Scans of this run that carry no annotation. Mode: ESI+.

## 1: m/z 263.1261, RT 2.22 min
(218.067,330);(187.965,860);(174.075,558);(159.967,365);(142.099,1093);(121.058,827);(120.056,9999);(119.987,825);(116.045,2346);(105.007,555);(103.028,1575);(93.041,321);(84.999,1427);(70.033,819)

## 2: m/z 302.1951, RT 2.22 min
(215.013,1155);(188.052,9999);(159.070,1183);(158.096,3913);(157.112,1788);(146.039,3762);(144.079,1144);(144.059,1007);(143.095,2871);(129.078,1866);(116.044,1060);(110.045,1944);(86.067,5395);(72.050,2702)

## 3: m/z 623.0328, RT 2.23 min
(623.030,9999);(558.017,2650);(541.004,911);(540.004,7999);(477.984,2615);(475.992,1871);(457.985,397);(455.982,1610);(415.966,1148);(413.971,936);(393.963,1739);(351.950,520);(331.942,617);(289.932,654)

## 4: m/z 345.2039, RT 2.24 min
(286.027,1454);(285.023,9999);(257.027,2536);(256.991,2676);(214.002,1088);(212.998,9345);(201.105,906);(187.089,1273);(186.104,2287);(169.077,1595);(141.079,1839);(129.077,1033);(127.062,1645);(86.067,1986)

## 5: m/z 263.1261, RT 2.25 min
(187.965,682);(174.075,950);(159.966,315);(142.099,1197);(121.059,823);(120.056,9999);(119.987,525);(116.045,2373);(103.027,1477);(102.009,301);(93.042,408);(70.034,569)

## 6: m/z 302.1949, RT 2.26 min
(188.052,9999);(175.098,1004);(159.070,1396);(158.096,2981);(157.113,1171);(146.037,3103);(143.095,3598);(129.079,1526);(128.027,896);(120.056,1500);(110.045,1044);(86.067,2551);(86.031,1000);(72.049,3515)

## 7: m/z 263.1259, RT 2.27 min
(187.964,417);(174.074,711);(142.099,1139);(121.059,773);(120.055,9999);(119.986,962);(116.045,2462);(103.027,1344);(102.011,305);(70.034,635)

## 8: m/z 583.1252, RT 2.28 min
(583.122,782);(423.066,383);(422.071,821);(421.067,3169);(403.056,1144);(242.993,831);(241.998,1318);(240.995,9999);(216.016,336);(215.014,3281);(214.001,447);(212.998,3869);(186.981,383);(129.077,391)

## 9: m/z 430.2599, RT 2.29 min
(213.142,1442);(201.107,1339);(199.162,1451);(185.146,3064);(185.109,5302);(157.112,9999);(157.075,2783);(147.053,2109);(129.078,3398);(116.045,1295);(86.067,6616);(84.052,1543);(72.049,1608);(70.033,1379)

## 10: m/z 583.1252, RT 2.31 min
(583.124,945);(423.065,321);(422.072,851);(421.067,3667);(403.056,1136);(259.006,376);(242.992,920);(241.998,1412);(240.995,9999);(216.017,320);(215.013,2707);(214.000,485);(212.998,4104);(186.980,369)

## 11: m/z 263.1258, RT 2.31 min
(242.992,330);(174.074,1198);(142.100,1290);(121.059,615);(120.055,9999);(119.986,943);(116.045,2544);(103.027,1130);(102.009,311);(70.033,683)

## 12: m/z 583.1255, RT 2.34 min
(583.124,781);(423.066,336);(422.071,582);(421.067,3015);(403.056,1417);(259.006,310);(242.992,757);(241.998,1411);(240.995,9999);(216.017,377);(215.014,3164);(214.000,485);(212.998,4240);(186.980,515)

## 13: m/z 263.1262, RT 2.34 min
(242.992,350);(174.074,381);(142.099,470);(121.059,723);(120.055,9999);(119.987,669);(116.045,2362);(103.028,1159);(70.034,621)

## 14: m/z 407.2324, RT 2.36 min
(371.210,2617);(353.198,2018);(324.189,1782);(323.186,9027);(258.119,930);(245.171,989);(231.126,1446);(230.123,9999);(212.111,3413);(210.096,1682);(196.115,2169);(194.099,1329);(164.086,4345);(86.067,1673)

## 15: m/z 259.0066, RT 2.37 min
(241.999,727);(240.995,9999);(212.997,1616);(185.001,637);(171.986,2180);(156.967,1175);(143.988,1174);(131.987,695);(127.992,1535);(125.976,1313);(120.056,2595);(116.045,765);(99.994,7861);(87.993,671)

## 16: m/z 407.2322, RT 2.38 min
(389.222,930);(371.210,2568);(353.198,2196);(324.190,1959);(323.186,8290);(258.119,1056);(231.127,1720);(230.123,9999);(212.111,3838);(210.095,1711);(196.115,2120);(194.099,1330);(164.086,4819);(86.067,1678)

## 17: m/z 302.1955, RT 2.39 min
(188.051,9999);(170.041,1033);(159.070,1742);(157.113,1013);(146.038,4868);(144.057,1189);(143.096,1805);(132.057,1177);(129.078,2300);(120.056,1354);(110.045,1308);(86.067,4016);(84.051,982);(72.050,2204)

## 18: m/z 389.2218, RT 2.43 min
(373.139,2363);(372.136,9999);(355.131,1324);(354.124,5107);(336.114,1918);(326.130,2127);(308.117,1376);(230.125,1894);(143.094,1297);(136.052,1300);(129.078,2329);(110.046,1443);(86.067,3227);(84.052,1301)

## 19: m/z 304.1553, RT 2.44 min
(205.080,1160);(189.057,1015);(188.052,9999);(170.038,806);(159.070,2595);(146.037,4001);(144.079,672);(144.058,1387);(132.058,794);(130.041,648);(120.057,659);(110.046,636);(86.067,1400);(72.049,1329)

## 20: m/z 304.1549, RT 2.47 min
(205.079,964);(189.055,941);(188.052,9999);(170.040,748);(159.070,2486);(146.038,3935);(144.078,567);(144.058,1340);(132.056,1257);(130.041,635);(118.039,465);(118.025,534);(86.067,739);(72.049,1094)

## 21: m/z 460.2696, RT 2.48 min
(245.171,2866);(236.133,3244);(215.123,3657);(213.141,2047);(201.105,3506);(197.111,2300);(185.146,3857);(169.113,1932);(158.095,2012);(143.096,2191);(129.078,4758);(116.045,1968);(86.067,9999);(70.034,2008)

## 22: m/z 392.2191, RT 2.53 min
(392.220,3842);(375.213,488);(374.210,2208);(237.137,1208);(236.134,9999);(201.106,368);(183.093,403);(162.091,425);(144.079,563);(143.096,317);(136.052,462);(129.077,578);(120.055,890);(86.067,622)

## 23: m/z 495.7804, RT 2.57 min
(381.169,5034);(345.048,2715);(312.661,1954);(244.151,4743);(236.133,1907);(213.107,2438);(197.111,4506);(171.093,1821);(169.113,9999);(155.060,2036);(143.095,5082);(129.078,1902);(86.067,1799);(70.034,2639)

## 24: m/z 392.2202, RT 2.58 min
(392.221,3969);(375.213,435);(374.209,2086);(237.138,1198);(236.134,9999);(201.106,318);(162.091,383);(144.079,700);(129.078,318);(120.056,469);(86.067,334)

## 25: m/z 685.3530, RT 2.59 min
(466.189,4837);(438.196,5421);(428.246,6527);(339.119,4787);(327.194,6911);(284.146,5037);(197.110,7874);(187.088,4898);(183.132,5069);(171.092,6004);(169.113,7680);(169.076,5148);(129.078,9999);(86.067,7416)

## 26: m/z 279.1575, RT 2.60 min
(262.129,328);(166.066,606);(121.059,716);(120.055,9999);(103.027,1044);(86.067,4597);(69.038,320)

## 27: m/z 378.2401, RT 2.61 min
(378.241,3227);(376.225,360);(360.230,897);(243.073,339);(237.138,1222);(236.134,9999);(200.110,332);(162.091,349);(144.079,510);(120.056,370)

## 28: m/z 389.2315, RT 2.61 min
(375.214,590);(374.210,3979);(237.137,646);(236.134,9999);(157.065,475);(144.079,596);(143.094,526);(132.078,611);(130.026,937);(129.078,1047);(120.056,901);(86.068,1479);(84.051,503);(70.034,504)

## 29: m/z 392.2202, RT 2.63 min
(392.220,8261);(375.213,1016);(374.210,4401);(237.137,1160);(236.134,9999);(231.107,429);(157.065,601);(147.037,386);(144.079,737);(130.026,1117);(120.055,464);(118.007,655);(111.054,359);(84.015,424)

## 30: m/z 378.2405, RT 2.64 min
(378.241,2397);(376.224,1050);(360.228,639);(237.138,784);(236.134,9999);(187.089,1670);(166.066,1733);(136.051,887);(129.078,1876);(120.055,2428);(110.045,917);(86.067,1360);(84.052,767);(70.034,598)

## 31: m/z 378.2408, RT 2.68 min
(378.241,7729);(376.224,600);(360.229,1595);(237.137,1099);(236.134,9999);(217.126,376);(144.079,583);(129.078,388);(120.055,406)

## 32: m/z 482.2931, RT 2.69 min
(396.185,1398);(312.180,1440);(268.152,1494);(236.134,1446);(230.123,1548);(198.113,954);(197.110,6679);(171.093,1246);(170.116,1215);(169.113,9999);(143.095,1649);(116.045,1523);(86.067,902);(70.034,1063)

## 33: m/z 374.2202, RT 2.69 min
(360.230,1354);(236.134,9999);(215.122,1304);(215.013,947);(197.111,876);(144.079,601);(132.078,369);(129.079,435);(129.042,421);(128.057,388);(120.055,340);(102.027,439);(86.067,1237);(84.015,381)

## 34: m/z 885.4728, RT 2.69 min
(885.475,8534);(796.416,2683);(484.275,3200);(458.219,3000);(421.169,2641);(415.187,4023);(405.192,9999);(399.249,3205);(385.200,3593);(243.118,2905);(228.119,2705);(201.105,3049);(197.111,4589);(129.077,3134)

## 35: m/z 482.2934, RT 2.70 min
(462.263,676);(312.181,1040);(268.152,1254);(236.133,997);(230.124,620);(198.113,676);(197.110,5546);(171.092,1059);(170.116,1006);(169.113,9999);(143.095,1760);(116.045,1610);(86.067,773);(70.034,1335)

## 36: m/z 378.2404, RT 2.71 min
(378.241,5947);(376.225,1857);(360.230,1527);(358.213,404);(237.139,1104);(236.134,9999);(144.078,695);(129.078,598);(120.056,719);(110.044,456);(86.067,401)

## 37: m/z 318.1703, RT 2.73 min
(205.080,844);(189.055,998);(188.052,9999);(170.039,327);(159.070,984);(157.112,474);(147.040,301);(146.037,3425);(144.058,848);(132.057,405);(120.056,404);(118.040,308);(86.067,4052)

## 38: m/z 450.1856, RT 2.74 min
(448.248,4067);(430.238,1584);(236.134,4790);(199.053,4353);(195.025,2411);(181.042,1662);(177.997,2195);(177.013,8505);(153.044,2375);(145.038,9999);(130.025,7382);(120.056,2154);(99.027,3310);(86.067,1618)

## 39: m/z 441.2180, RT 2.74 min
(405.197,2610);(357.172,9999);(244.083,2629);(236.133,3225);(230.123,8510);(229.138,2749);(212.111,3071);(201.106,2905);(164.086,5786);(129.078,4941);(120.056,3195);(116.045,3213);(110.044,2761);(86.067,7070)

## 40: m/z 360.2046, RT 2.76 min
(326.129,806);(202.108,874);(201.106,9999);(200.121,1659);(184.079,798);(183.094,2234);(166.066,1199);(156.080,3152);(155.096,1440);(141.079,2961);(132.078,944);(129.078,987);(120.056,1112);(86.067,5717)

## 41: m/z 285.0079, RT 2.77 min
(236.135,307);(213.000,352);(156.993,369);(155.990,8915);(129.993,1078);(129.079,316);(120.031,369);(110.034,570);(109.021,603);(108.018,9999);(93.024,557);(92.021,8066);(86.067,467);(65.007,631)

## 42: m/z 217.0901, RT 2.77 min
(217.090,668);(214.996,704);(173.061,4531);(156.052,679);(155.049,9999);(137.072,701);(127.051,1671);(119.060,1155);(113.034,1805);(111.018,7455);(101.032,1857);(99.016,1016);(95.057,805);(83.019,3972)

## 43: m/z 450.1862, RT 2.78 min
(236.134,4218);(217.091,4174);(199.054,5063);(195.025,2246);(177.998,1937);(177.013,9843);(153.044,3137);(145.038,9999);(130.026,9774);(129.078,2563);(120.056,3747);(110.045,2145);(99.028,4333);(86.067,4467)

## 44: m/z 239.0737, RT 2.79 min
(239.073,662);(221.150,792);(214.001,491);(212.998,9999);(185.001,381);(184.965,3032);(159.968,1053);(156.968,2389);(143.971,346)

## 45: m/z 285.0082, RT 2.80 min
(251.123,306);(233.114,715);(205.116,2308);(157.986,396);(156.992,493);(155.990,9901);(131.989,335);(129.993,1131);(110.034,646);(109.021,581);(108.018,9999);(93.024,496);(92.021,7895);(65.006,460)

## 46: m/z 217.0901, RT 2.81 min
(217.090,646);(173.061,4089);(156.052,479);(155.049,9999);(137.036,401);(129.030,392);(127.051,1592);(113.034,2077);(112.023,321);(111.018,7070);(101.032,1970);(99.016,914);(83.020,4316)

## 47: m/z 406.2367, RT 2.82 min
(406.237,4365);(389.230,473);(388.226,2181);(237.138,1234);(236.134,9999);(162.091,326);(144.079,466)

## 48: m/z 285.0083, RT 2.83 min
(205.116,304);(156.994,373);(155.990,7738);(131.990,378);(129.992,1065);(120.056,359);(110.034,687);(109.021,701);(108.018,9999);(93.025,350);(92.021,7455);(86.067,366)

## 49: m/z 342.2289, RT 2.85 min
(270.192,1003);(236.134,1216);(231.155,1434);(230.142,878);(229.140,9887);(197.092,824);(185.146,5571);(183.131,1549);(168.154,1218);(132.077,942);(120.055,1399);(86.067,9999);(72.050,1655);(70.034,3071)

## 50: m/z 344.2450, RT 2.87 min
(310.226,460);(270.193,1135);(252.181,798);(231.154,1341);(229.138,853);(213.142,607);(185.146,5825);(183.129,640);(168.154,1433);(132.078,893);(87.070,489);(86.067,9999);(72.050,2263);(70.034,994)

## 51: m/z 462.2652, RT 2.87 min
(462.265,5136);(445.258,410);(444.254,1576);(237.137,1227);(236.134,9999);(144.079,436);(86.067,314)

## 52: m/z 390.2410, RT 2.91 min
(390.241,4052);(372.230,825);(237.138,1191);(236.134,9999);(201.106,446);(162.091,320);(144.080,408);(120.055,382);(109.075,308)

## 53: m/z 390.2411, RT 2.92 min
(390.241,3269);(374.246,301);(372.230,858);(237.137,1190);(236.134,9999);(222.117,499);(201.106,434);(144.079,587);(130.062,337);(120.056,597);(109.074,322);(86.067,526);(84.052,309)

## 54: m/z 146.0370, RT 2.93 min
(119.043,627);(118.039,6352);(117.032,6201);(92.030,692);(91.026,9999);(90.017,396);(89.008,392)

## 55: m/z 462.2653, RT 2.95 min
(462.265,8031);(460.249,318);(445.257,712);(444.255,2678);(426.242,410);(237.138,1193);(236.134,9999);(187.090,554);(144.079,606);(86.067,501)

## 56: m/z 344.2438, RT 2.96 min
(328.237,3659);(312.179,6152);(286.187,2878);(270.193,9999);(268.213,2878);(256.214,3225);(252.181,5517);(243.155,4138);(236.135,3693);(158.096,4521);(140.084,3225);(95.058,2751);(86.067,8734);(70.034,2942)

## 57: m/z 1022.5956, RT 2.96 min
(1022.591,9999);(1020.502,4797);(1019.517,4489);(624.369,4406);(567.308,2571);(464.284,2683);(456.279,8354);(367.226,2527);(365.210,3003);(328.176,3100);(312.144,2702);(296.191,2754);(229.138,2408);(229.103,3635)

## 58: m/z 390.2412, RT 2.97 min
(390.242,8324);(373.234,392);(372.230,1797);(260.137,1805);(237.137,1135);(236.134,9999);(229.128,349);(144.079,670);(109.075,812)

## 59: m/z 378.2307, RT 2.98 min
(376.160,1091);(265.141,1199);(236.134,901);(233.136,1061);(221.112,1481);(213.143,1154);(185.146,8188);(183.076,2073);(176.087,2688);(166.066,2064);(129.078,1047);(120.056,9999);(86.067,9555);(72.049,2306)

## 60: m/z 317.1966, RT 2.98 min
(236.133,662);(213.041,873);(159.100,635);(158.096,9999);(157.120,578);(156.117,7309);(144.079,443);(138.105,504);(120.056,407);(119.987,768);(98.068,2944);(96.017,370);(88.010,371);(86.067,663)

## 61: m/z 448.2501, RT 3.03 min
(448.249,2214);(446.270,1045);(420.252,1384);(416.258,984);(404.259,798);(287.043,3249);(263.126,1393);(237.137,1267);(236.135,9999);(185.146,815);(166.066,672);(157.113,743);(120.056,1717);(86.068,1675)

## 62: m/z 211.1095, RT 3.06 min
(211.109,9999);(183.075,152);(177.119,158);(165.118,1603);(154.034,950);(152.109,182);(151.101,1254);(141.024,405);(139.009,147);(121.051,853);(108.043,289);(96.052,181);(95.032,972);(82.034,172)

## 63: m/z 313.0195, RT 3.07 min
(281.120,1432);(236.134,601);(215.014,4650);(211.115,443);(199.170,547);(198.167,9999);(193.105,382);(187.017,575);(180.156,965);(155.005,470);(130.099,1625);(120.055,492);(95.057,594);(86.031,569)

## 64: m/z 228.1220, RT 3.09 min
(228.122,5995);(186.069,1396);(185.064,9999);(184.057,1168);(156.059,518)

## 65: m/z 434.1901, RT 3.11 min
(359.154,739);(287.130,2096);(233.043,895);(202.108,1412);(179.029,2390);(162.001,2441);(160.065,1117);(159.062,9999);(144.079,751);(130.026,590);(127.087,1593);(109.075,529);(99.053,691);(75.991,864)

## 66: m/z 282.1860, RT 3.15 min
(280.180,647);(237.137,1034);(236.134,9999);(166.035,309);(144.079,455)

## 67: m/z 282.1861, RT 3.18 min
(280.179,852);(265.118,368);(237.138,1377);(236.135,9999);(224.150,304);(218.123,357);(144.079,510);(109.075,363)

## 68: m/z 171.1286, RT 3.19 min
(171.128,2383);(91.028,407);(89.042,2141);(83.056,886);(72.013,9999)

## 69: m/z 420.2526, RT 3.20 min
(420.252,1161);(418.274,2705);(401.266,895);(400.263,3960);(382.250,703);(237.138,1296);(236.134,9999);(184.054,363);(159.068,406);(144.079,597);(120.055,511);(86.068,325)

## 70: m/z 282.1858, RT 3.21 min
(280.179,901);(262.167,599);(237.138,1032);(236.134,9999);(218.120,323);(144.079,357);(109.075,354)

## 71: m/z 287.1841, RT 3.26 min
(271.170,688);(236.137,756);(229.034,646);(173.117,690);(172.113,8197);(153.025,1280);(145.079,568);(132.078,738);(131.061,754);(128.082,5331);(126.103,5532);(105.044,568);(86.067,9999);(79.025,626)

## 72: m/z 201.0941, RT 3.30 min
(184.094,578);(137.073,894);(119.060,1272);(117.043,442);(109.075,1828);(95.058,9999);(95.023,316);(93.042,2322);(91.026,2546);(81.040,787);(81.003,340);(79.024,506);(71.017,696);(67.022,1600)

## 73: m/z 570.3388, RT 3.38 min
(570.339,1246);(553.331,376);(552.328,1097);(534.317,844);(452.236,723);(412.203,795);(185.058,640);(184.054,9999);(124.975,312);(104.080,2754);(86.067,361)

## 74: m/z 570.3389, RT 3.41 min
(570.339,900);(568.324,395);(552.328,802);(534.318,575);(481.275,386);(412.203,1193);(185.058,618);(184.054,9999);(104.080,2546);(86.067,352)

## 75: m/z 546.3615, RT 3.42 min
(546.362,725);(531.370,472);(530.366,2086);(528.351,947);(513.358,929);(512.355,4079);(510.340,807);(495.348,456);(494.344,1825);(431.278,540);(430.274,2842);(412.263,384);(237.137,1025);(236.134,9999)

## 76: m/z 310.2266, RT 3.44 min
(310.227,6274);(293.218,1551);(292.215,9999);(290.200,377);(274.204,563);(264.219,810);(264.183,506);(150.106,331);(138.105,2619);(109.075,305)

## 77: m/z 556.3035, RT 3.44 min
(514.326,1509);(513.317,3752);(512.312,9999);(495.306,1992);(494.301,5497);(479.277,2383);(454.241,2712);(453.237,9315);(435.225,2717);(263.127,1306);(236.133,3017);(184.054,5551);(143.004,1860);(118.061,1156)

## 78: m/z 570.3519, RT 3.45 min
(570.359,2334);(568.329,603);(512.288,432);(511.285,1337);(485.295,482);(484.293,2949);(483.290,9999);(481.274,1042);(468.297,536);(467.293,1811);(185.057,363);(184.054,5551);(104.080,547)

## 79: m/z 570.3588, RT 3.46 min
(570.359,2661);(568.328,985);(511.285,1355);(485.294,487);(484.294,3037);(483.289,9999);(482.276,476);(481.274,1910);(468.297,617);(467.294,1777);(211.127,470);(184.054,6889);(104.080,895);(86.067,415)

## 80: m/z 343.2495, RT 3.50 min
(236.134,2406);(199.170,1081);(198.167,9232);(180.155,614);(156.117,676);(148.024,1014);(147.022,9999);(145.077,536);(142.100,796);(135.058,729);(133.077,759);(119.024,1070);(91.026,689);(86.067,719)

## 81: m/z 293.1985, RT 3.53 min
(274.204,1976);(236.134,1844);(174.075,9999);(163.090,1799);(162.107,1692);(151.089,1904);(145.079,1982);(133.078,2425);(131.063,2024);(118.007,4643);(105.042,3454);(95.057,1673);(93.041,2052);(91.025,1683)

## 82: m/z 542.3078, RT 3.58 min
(528.351,2007);(526.335,973);(510.340,2114);(492.328,519);(428.259,595);(392.177,1440);(390.242,526);(374.165,363);(352.143,365);(351.245,713);(237.138,624);(236.134,9999);(229.128,1034);(144.080,471)

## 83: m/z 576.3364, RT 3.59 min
(576.337,9999);(574.321,565);(559.330,549);(558.325,1654);(530.330,447);(510.340,288);(426.245,235);(407.241,1210);(406.237,5097);(389.230,369);(388.226,1874);(237.137,416);(236.134,3286);(144.079,406)

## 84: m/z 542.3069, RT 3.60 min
(528.351,2380);(526.335,740);(510.340,2135);(393.180,532);(392.176,2680);(390.242,1223);(374.165,870);(352.143,564);(351.243,1184);(277.203,583);(237.138,665);(236.134,9999);(229.128,2007);(220.153,590)

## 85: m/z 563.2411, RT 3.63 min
(560.342,1274);(544.347,2807);(527.219,1903);(526.334,1888);(510.340,1196);(481.274,1321);(481.213,1521);(392.257,1572);(380.179,1395);(237.138,1215);(236.134,9999);(184.055,3603);(163.018,1269);(119.986,2077)

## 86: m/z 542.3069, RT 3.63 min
(528.351,2350);(526.335,1113);(510.341,1914);(508.323,504);(393.181,478);(392.177,2231);(390.242,1266);(374.165,689);(351.245,1013);(277.203,619);(237.137,749);(236.134,9999);(229.128,1887);(144.079,493)

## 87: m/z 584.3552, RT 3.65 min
(584.355,1260);(566.344,356);(534.318,787);(497.305,619);(466.253,794);(412.203,480);(185.057,699);(184.054,9999);(104.080,1649)

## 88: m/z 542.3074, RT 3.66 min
(528.350,2375);(527.220,568);(526.335,1276);(510.340,1766);(508.325,745);(392.176,739);(390.242,548);(376.226,524);(352.145,620);(351.243,901);(237.137,872);(236.134,9999);(229.127,1394);(184.055,542)

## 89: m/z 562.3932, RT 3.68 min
(562.393,876);(544.382,616);(526.372,1156);(513.359,1564);(512.356,4296);(495.349,886);(494.345,2568);(445.295,496);(444.291,1689);(412.264,508);(391.245,742);(390.242,3076);(237.138,1261);(236.134,9999)

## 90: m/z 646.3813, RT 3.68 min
(646.380,2790);(629.373,723);(628.370,2309);(598.358,2037);(530.365,1096);(514.363,613);(513.359,3125);(512.356,9999);(495.349,1222);(494.345,3964);(390.242,834);(237.138,1225);(236.134,9545);(184.054,688)

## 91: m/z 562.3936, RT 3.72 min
(562.393,1074);(560.341,1518);(544.382,714);(526.372,1393);(513.359,2167);(512.356,6049);(495.348,1144);(494.345,3137);(445.294,763);(444.291,2541);(391.245,972);(390.242,4018);(237.137,1262);(236.134,9999)

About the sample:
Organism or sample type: Cortinarius caperatus
Instrument: impact HD
Study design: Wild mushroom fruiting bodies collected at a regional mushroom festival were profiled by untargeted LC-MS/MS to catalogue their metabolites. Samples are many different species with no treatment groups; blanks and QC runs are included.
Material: mushroom fruiting body tissue
Extract: methanol
Setting: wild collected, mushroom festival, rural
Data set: Mount Pisgah Mushrooms 2019 Samples
